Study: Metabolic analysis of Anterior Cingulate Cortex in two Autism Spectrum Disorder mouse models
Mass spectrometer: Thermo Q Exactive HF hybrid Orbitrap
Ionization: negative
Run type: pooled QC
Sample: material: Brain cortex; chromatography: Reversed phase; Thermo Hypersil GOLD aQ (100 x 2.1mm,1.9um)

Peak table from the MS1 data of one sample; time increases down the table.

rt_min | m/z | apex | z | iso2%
12.08 | 485.0923 | 8.6e5 | 1 | 8
12.08 | 555.0957 | 5.3e5 | 1 | 14
12.08 | 499.1774 | 5.1e5 | 1 | -
12.08 | 585.0179 | 4.5e5 | 1 | -
12.08 | 111.2999 | 4.1e5 | - | -
12.08 | 611.0145 | 3.9e5 | 1 | -
12.08 | 265.1087 | 3.7e5 | - | -
12.08 | 115.8996 | 3.2e5 | - | -
12.08 | 421.1437 | 2.9e5 | 1 | 36
12.08 | 599.1034 | 2.8e5 | 1 | -
12.08 | 498.1805 | 2.8e5 | - | -
12.08 | 554.0990 | 2.6e5 | - | -
12.08 | 111.5484 | 2.6e5 | - | -
12.08 | 562.1266 | 2.4e5 | 1 | -
12.08 | 598.1067 | 2.3e5 | - | -
12.08 | 510.0922 | 1.8e5 | - | -
12.08 | 385.1665 | 1.6e5 | - | -
12.08 | 586.1954 | 1.5e5 | - | -
12.08 | 779.3272 | 1.5e5 | - | -
12.08 | 543.1845 | 1.4e5 | - | -
12.08 | 569.1117 | 1.3e5 | - | -
12.08 | 238.0379 | 1.3e5 | - | -
12.08 | 612.1915 | 1.2e5 | 1 | -
12.08 | 111.5508 | 1.2e5 | - | -
12.08 | 542.1885 | 1.1e5 | - | -
12.09 | 283.1922 | 2.6e5 | - | -
12.09 | 242.9621 | 2.4e5 | - | -
12.09 | 245.1763 | 2.3e5 | - | -
12.09 | 457.2053 | 2.2e5 | - | -
12.09 | 373.0460 | 1.5e5 | - | -
12.09 | 587.1928 | 1.4e5 | - | -
12.09 | 244.9549 | 1.0e6 | - | -
12.09 | 141.9290 | 9.1e5 | - | -
12.09 | 325.1488 | 4.5e5 | 1 | -
12.09 | 118.9273 | 3.9e5 | - | -
12.09 | 132.9007 | 1.7e5 | - | -
12.09 | 129.0216 | 1.1e5 | - | -
12.10 | 297.0479 | 1.0e6 | - | -
12.10 | 243.9587 | 7.6e5 | - | -
12.10 | 218.9586 | 4.9e5 | - | -
12.10 | 135.8953 | 3.7e5 | - | -
12.10 | 140.9310 | 2.4e5 | - | -
12.10 | 298.0471 | 1.9e5 | - | -
12.10 | 126.9305 | 1.5e5 | - | -
12.10 | 299.0272 | 1.1e5 | - | -
12.11 | 217.9623 | 2.6e5 | - | -
12.12 | 321.0582 | 1.7e5 | - | -
12.12 | 367.2133 | 1.3e5 | - | -
12.12 | 299.0443 | 1.1e5 | - | -
12.13 | 241.1816 | 4.7e5 | 1 | -
12.13 | 249.1172 | 2.7e5 | - | -
12.14 | 543.2981 | 1.4e5 | - | -
12.15 | 331.2499 | 2.8e5 | - | -
12.15 | 223.1346 | 1.2e5 | - | -
12.16 | 239.1270 | 2.1e5 | - | -
12.16 | 235.1221 | 1.1e5 | - | -
12.16 | 334.0841 | 3.0e5 | - | -
12.16 | 333.0865 | 2.8e5 | - | -
12.17 | 309.1716 | 5.3e5 | 1 | -
12.17 | 197.0229 | 1.8e5 | - | -
12.17 | 332.0426 | 1.1e5 | - | -
12.18 | 287.2236 | 8.1e5 | 1 | -
12.18 | 215.1658 | 2.1e5 | - | -
12.18 | 230.9393 | 1.2e6 | - | -
12.18 | 353.2342 | 6.2e5 | 1 | -
12.19 | 116.9527 | 1.7e5 | - | -
12.19 | 350.0529 | 1.1e5 | - | -
12.19 | 229.9431 | 9.5e5 | - | -
12.19 | 288.0353 | 2.2e5 | - | -
12.20 | 283.1017 | 3.2e5 | - | -
12.20 | 222.0231 | 2.0e5 | - | -
12.21 | 240.0595 | 1.2e6 | 1 | 6
12.21 | 241.0572 | 9.1e5 | - | -
12.21 | 1165.7966 | 1.4e5 | - | -
12.21 | 1165.0448 | 1.3e5 | 2 | -
12.21 | 381.2655 | 1.2e5 | - | -
12.22 | 351.2185 | 5.2e5 | 1 | -
12.22 | 289.0321 | 1.5e5 | - | -
12.22 | 209.1189 | 1.5e5 | - | -
12.22 | 278.0500 | 1.4e5 | - | -
12.23 | 1165.2964 | 2.5e5 | - | -
12.23 | 190.0753 | 2.5e5 | - | -
12.23 | 211.1346 | 2.3e5 | - | -
12.24 | 169.1239 | 1.8e5 | - | -
12.24 | 287.0389 | 1.7e5 | - | -
12.24 | 776.5278 | 1.5e5 | - | -
12.25 | 309.0380 | 1.1e5 | - | -
12.26 | 283.1923 | 1.6e5 | - | -
12.27 | 377.2015 | 1.4e5 | - | -
12.28 | 299.0444 | 1.3e5 | - | -
12.28 | 454.2283 | 1.1e5 | - | -
12.28 | 297.0480 | 8.4e5 | - | -
12.28 | 298.0472 | 1.8e5 | - | -
12.29 | 245.9548 | 1.9e5 | - | -
12.30 | 241.1816 | 1.6e5 | - | -
12.30 | 259.1921 | 1.2e5 | - | -
12.31 | 445.1881 | 5.6e5 | 1 | -
12.31 | 307.1594 | 1.6e5 | - | -
12.31 | 201.1501 | 1.5e5 | - | -
12.32 | 275.0581 | 5.0e5 | - | -
12.32 | 175.9517 | 1.8e5 | - | -
12.32 | 257.9743 | 1.6e5 | - | -
12.32 | 290.0703 | 1.1e5 | - | -
12.33 | 174.0247 | 4.8e5 | - | -
12.33 | 343.1411 | 1.2e5 | - | -
12.33 | 415.2650 | 1.2e5 | - | -
12.34 | 276.0544 | 7.9e5 | - | -
12.34 | 173.9553 | 3.9e5 | - | -
12.34 | 208.9220 | 2.3e5 | - | -
12.34 | 246.0630 | 2.3e5 | - | -
12.34 | 173.0284 | 1.8e5 | - | -
12.34 | 941.0843 | 1.8e5 | - | -
12.34 | 994.3300 | 1.3e5 | - | -
12.34 | 202.0389 | 1.1e5 | - | -
12.34 | 116.9311 | 2.2e5 | - | -
12.34 | 991.0395 | 2.2e5 | - | -
12.34 | 333.2081 | 1.4e5 | - | -
12.35 | 115.9446 | 3.6e5 | - | -
12.35 | 801.3650 | 3.0e5 | - | -
12.35 | 996.6786 | 3.0e5 | - | -
12.35 | 1299.2023 | 2.0e5 | - | -
12.35 | 311.0215 | 1.6e5 | - | -
12.35 | 274.0617 | 1.6e5 | - | -
12.36 | 376.2171 | 2.3e5 | - | -
12.36 | 989.6263 | 2.1e5 | - | -
12.36 | 1051.5427 | 2.1e5 | 2 | -
12.36 | 1052.2300 | 2.0e5 | - | -
12.36 | 279.1278 | 1.7e5 | - | -
12.36 | 1129.7699 | 1.7e5 | - | -
12.36 | 1412.2971 | 1.2e5 | - | -
12.37 | 989.9220 | 6.9e5 | - | -
12.37 | 885.6140 | 6.5e5 | - | -
12.37 | 841.3828 | 5.7e5 | - | -
12.37 | 841.1825 | 5.2e5 | - | -
12.37 | 1206.3319 | 5.1e5 | - | -
12.37 | 885.7723 | 5.1e5 | - | -
12.37 | 935.1483 | 4.6e5 | - | -
12.37 | 937.8668 | 4.4e5 | 3 | -
12.37 | 882.5124 | 4.2e5 | - | -
12.37 | 888.7683 | 4.1e5 | - | -
12.37 | 882.4031 | 4.0e5 | - | -
12.37 | 1122.3803 | 3.8e5 | - | -
12.37 | 803.7891 | 3.4e5 | - | -
12.37 | 407.2814 | 3.4e5 | - | -
12.37 | 931.9301 | 3.1e5 | - | -
12.37 | 379.2165 | 2.9e5 | - | -
12.37 | 798.3190 | 2.7e5 | - | -
12.37 | 891.5521 | 2.4e5 | - | -
12.37 | 117.9257 | 2.3e5 | - | -
12.37 | 101.9245 | 2.3e5 | - | -
12.37 | 1206.5436 | 2.3e5 | - | -
12.37 | 267.0140 | 2.3e5 | - | -
12.37 | 762.2141 | 2.3e5 | - | -
12.37 | 194.0307 | 2.3e5 | - | -
12.37 | 803.9804 | 2.1e5 | - | -
12.37 | 467.3028 | 2.1e5 | - | -
12.37 | 933.8705 | 2.0e5 | - | -
12.37 | 1055.7902 | 2.0e5 | - | -
12.37 | 188.0403 | 1.8e5 | - | -
12.37 | 203.0352 | 1.4e5 | - | -
12.37 | 310.2397 | 1.3e5 | - | -
12.37 | 934.8707 | 9.9e5 | - | -
12.37 | 989.9816 | 8.6e5 | - | -
12.37 | 841.2834 | 7.5e5 | - | -
12.37 | 885.7189 | 7.3e5 | - | -
12.37 | 888.6102 | 6.6e5 | - | -
12.37 | 838.4360 | 6.0e5 | - | -
12.37 | 1122.1132 | 6.0e5 | - | -
12.37 | 989.8042 | 5.5e5 | - | -
12.37 | 838.4869 | 5.3e5 | - | -
12.37 | 990.0399 | 5.2e5 | - | -
12.37 | 986.8094 | 4.7e5 | - | -
12.37 | 986.8683 | 4.7e5 | - | -
12.37 | 1051.8548 | 4.7e5 | - | -
12.37 | 993.2123 | 4.5e5 | - | -
12.37 | 801.1739 | 4.3e5 | - | -
12.37 | 882.7235 | 4.2e5 | - | -
12.37 | 993.2704 | 4.1e5 | - | -
12.37 | 986.4543 | 4.0e5 | - | -
12.37 | 888.8202 | 3.9e5 | - | -
12.37 | 1125.7726 | 3.9e5 | - | -
12.37 | 882.8820 | 3.8e5 | - | -
12.37 | 986.5152 | 3.7e5 | - | -
12.37 | 1048.2343 | 3.4e5 | - | -
12.37 | 1048.2974 | 3.4e5 | - | -
12.37 | 1125.9062 | 3.3e5 | - | -
12.37 | 882.9344 | 3.3e5 | - | -
12.37 | 798.6067 | 3.3e5 | - | -
12.37 | 990.2176 | 3.2e5 | - | -
12.37 | 1202.2646 | 3.1e5 | - | -
12.37 | 882.4589 | 3.0e5 | - | -
12.37 | 1206.6143 | 2.8e5 | - | -
12.37 | 937.8105 | 2.7e5 | 3 | -
12.37 | 1198.1985 | 2.6e5 | - | -
12.37 | 1048.4852 | 2.6e5 | - | -
12.37 | 798.5115 | 2.6e5 | - | -
12.37 | 1125.6400 | 2.5e5 | 3 | -
12.37 | 1206.4727 | 2.5e5 | - | -
12.37 | 801.0776 | 2.4e5 | - | -
12.37 | 931.4859 | 2.4e5 | 3 | -
